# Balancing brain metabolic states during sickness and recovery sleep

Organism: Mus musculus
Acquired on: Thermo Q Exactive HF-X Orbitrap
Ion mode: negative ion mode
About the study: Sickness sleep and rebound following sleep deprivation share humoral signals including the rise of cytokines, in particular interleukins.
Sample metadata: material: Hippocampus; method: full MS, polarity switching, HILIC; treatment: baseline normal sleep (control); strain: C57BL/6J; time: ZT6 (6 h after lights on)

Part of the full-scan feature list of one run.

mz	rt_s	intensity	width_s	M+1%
169.0866	568	3.6e5	46	-
78.9588	569	4.5e6	7	-
80.9745	569	4.2e6	12	-
304.0432	569	1.1e6	7	9
351.0050	569	6.9e5	7	-
103.0034	569	4.7e5	12	-
382.0933	569	3.7e5	9	-
112.0513	570	2.5e6	4	-
248.9831	570	2.2e6	10	-
300.0482	570	1.5e6	11	-
402.9859	570	1.3e6	7	-
212.9621	570	8.7e5	10	-
365.0011	570	8.0e5	6	-
366.9648	570	7.3e5	8	-
207.0141	570	7.2e5	13	-
346.9695	570	4.1e5	10	-
326.9602	570	3.6e5	10	-
472.0617	570	3.3e5	7	-
354.0717	570	3.2e5	9	-
478.0892	570	3.1e5	10	-
274.1039	572	2.0e6	4	12
270.9311	572	1.1e6	9	-
252.9878	572	7.9e5	10	-
312.9545	572	4.2e5	9	-
192.9878	572	4.1e5	8	-
495.0414	573	4.3e6	7	13
659.1134	573	4.4e5	9	-
555.0079	573	4.3e5	7	-
135.0295	574	3.5e6	11	-
174.0878	574	1.2e6	8	8
131.0822	574	7.4e5	8	-
498.9917	574	4.3e5	9	-
280.0222	574	3.3e5	8	-
401.0246	574	3.3e5	7	-
80.7579	574	3.2e5	9	-
428.0255	575	2.9e6	8	12
487.0992	575	2.4e6	8	16
239.1144	575	2.1e6	3	-
647.0638	575	1.2e6	6	21
401.0050	575	8.5e5	8	-
405.0097	575	8.1e5	7	-
211.0008	575	6.3e5	10	-
76.9698	575	6.1e5	75	-
191.0193	575	5.1e5	33	-
553.0470	575	4.4e5	6	-
117.0291	575	3.5e5	7	-
229.0113	576	3.7e6	9	6
334.1248	576	1.0e6	8	12
341.0036	576	5.8e5	8	-
345.0098	576	3.1e5	8	-
129.0917	577	2.4e6	27	-
99.0085	577	7.3e5	11	-
233.0773	577	3.5e5	8	-
73.0293	578	4.3e6	19	-
121.0291	578	4.1e6	15	-
143.1074	578	3.2e6	9	-
166.0539	578	2.4e6	35	-
493.0257	578	1.3e6	6	14
163.0730	578	9.1e5	33	-
344.0379	578	5.3e5	8	-
112.0513	579	2.4e6	7	-
246.9675	579	1.3e6	8	-
429.0571	579	5.1e5	8	16
278.5278	579	4.6e5	9	-
174.9465	579	3.9e5	8	-
324.9446	579	3.6e5	6	-
261.0963	579	3.1e5	7	-
338.9879	581	1.7e6	8	7
258.0378	581	1.2e6	8	-
154.0618	581	1.2e6	28	-
268.9154	581	6.0e5	9	-
398.9546	581	3.7e5	7	-
409.1120	581	3.3e5	7	-
171.0407	582	3.3e5	8	-
317.0271	583	1.2e6	8	9
303.0346	583	5.8e5	9	26
380.0257	583	5.5e5	7	-
328.9801	583	4.5e5	10	-
138.0193	584	3.7e6	8	-
302.5328	584	3.3e6	9	5
156.9457	584	1.4e6	10	-
259.0218	584	1.1e6	9	-
85.0293	584	1.1e6	9	-
275.1243	584	9.5e5	8	11
103.0398	584	9.0e5	10	-
67.3430	584	7.1e5	10	-
67.3435	584	4.5e5	10	-
147.0437	584	3.9e5	7	-
251.0030	584	3.8e5	10	-
147.0330	584	3.8e5	9	-
288.0052	584	3.2e5	9	-
147.0323	584	3.0e5	9	-
101.0605	585	4.2e6	30	-
421.0636	585	1.5e6	7	7
247.0302	585	8.7e5	9	-
253.0494	585	5.6e5	13	-
130.0617	585	5.2e5	8	-
93.0343	586	4.4e6	31	-
112.0513	586	2.5e6	6	-
88.0402	586	2.0e6	19	-
84.0089	586	1.8e6	16	-
116.9282	586	1.1e6	29	-
273.0375	586	9.4e5	8	8
192.0175	586	8.1e5	8	-
243.0269	586	7.8e5	10	-
232.0099	586	5.0e5	8	-
172.0247	586	4.0e5	10	-
632.0996	586	3.2e5	6	-
121.0291	587	4.2e6	10	-
87.0449	587	3.2e6	17	-
613.1391	587	1.6e6	10	22
140.0114	587	1.1e6	3	-
637.0572	587	7.8e5	6	20
280.1031	587	4.3e5	9	-
239.0338	588	1.6e6	9	7
194.9053	588	8.1e5	25	-
230.1141	588	5.3e5	9	-
115.0761	590	4.9e6	20	-
219.1749	590	3.5e6	26	-
143.1073	590	3.4e6	8	-
134.0468	590	3.1e6	9	5
346.0550	590	2.1e6	8	14
173.0158	590	2.0e6	4	-
503.9986	590	1.1e6	7	15
212.5069	590	8.9e5	8	13
448.0031	590	4.6e5	7	-
558.0747	590	4.4e5	6	-
290.9670	590	4.1e5	8	-
106.5076	590	3.4e5	8	-
853.0510	590	3.3e5	6	24
207.0141	591	1.2e6	25	7
774.0689	591	6.2e5	6	-
106.5064	591	4.5e5	8	-
523.0028	591	3.5e5	8	-
234.9229	592	4.1e5	22	-
695.0864	592	3.8e5	6	29
229.0113	593	4.5e6	6	5
101.0241	593	3.4e6	9	6
143.1073	593	3.2e6	6	-
84.0088	593	1.9e6	4	-
488.0580	593	1.2e6	6	14
303.0121	593	7.8e5	6	-
217.9886	593	5.9e5	6	-
340.9968	593	4.2e5	6	-
351.0987	593	3.4e5	7	-
103.9986	593	3.4e5	36	-
348.0363	593	3.3e5	7	-
121.0291	594	4.0e6	20	-
237.9881	594	3.9e6	3	6
179.0556	594	2.7e6	4	-
176.9354	594	6.7e5	3	-
106.0407	594	3.1e5	12	-
156.9456	595	2.0e6	8	-
445.0158	595	1.2e6	6	12
219.9776	595	7.4e5	8	-
259.9700	595	6.1e5	4	-
297.9547	595	5.3e5	6	-
379.0070	595	3.3e5	4	-
112.0513	596	2.6e6	20	-
98.9734	596	5.7e5	4	-
377.9209	596	3.8e5	4	-
196.8943	597	3.4e6	7	-
335.9649	597	8.9e5	9	-
197.8944	597	5.5e5	17	-
178.8838	597	3.7e5	20	-
161.0451	599	2.4e6	4	-
194.9239	599	9.5e5	4	-
433.9413	599	6.6e5	9	-
672.9379	599	5.7e5	7	-
770.9151	599	3.4e5	6	-
73.0293	600	2.9e6	16	-
87.0085	600	1.7e6	4	-
531.9184	600	7.6e5	9	-
629.8958	600	5.6e5	9	-
86.9745	600	5.0e5	45	-
250.1443	600	3.6e5	87	-
194.9663	600	3.5e5	4	-
93.0343	601	3.7e6	4	-
158.9249	601	3.7e6	6	-
457.8872	601	8.0e5	12	-
99.0084	601	6.2e5	6	-
80.9631	601	4.3e5	12	-
416.8492	601	3.0e5	10	-
322.0437	602	3.9e6	8	11
93.0343	602	3.9e6	9	-
333.0585	602	2.0e6	9	14
488.8761	602	1.3e6	8	-
316.8681	602	1.1e6	11	-
294.9269	602	8.0e5	10	-
176.9309	602	5.3e5	8	-
176.9318	602	4.9e5	8	-
586.8531	602	4.4e5	8	-
73.2316	602	3.7e5	10	-
300.9085	602	3.2e5	9	-
555.8637	602	3.1e5	10	-
196.8943	603	4.1e6	10	-
87.0085	603	2.6e6	7	-
125.0240	603	1.9e6	9	-
420.0205	603	7.8e5	9	-
176.9401	603	4.2e5	10	-
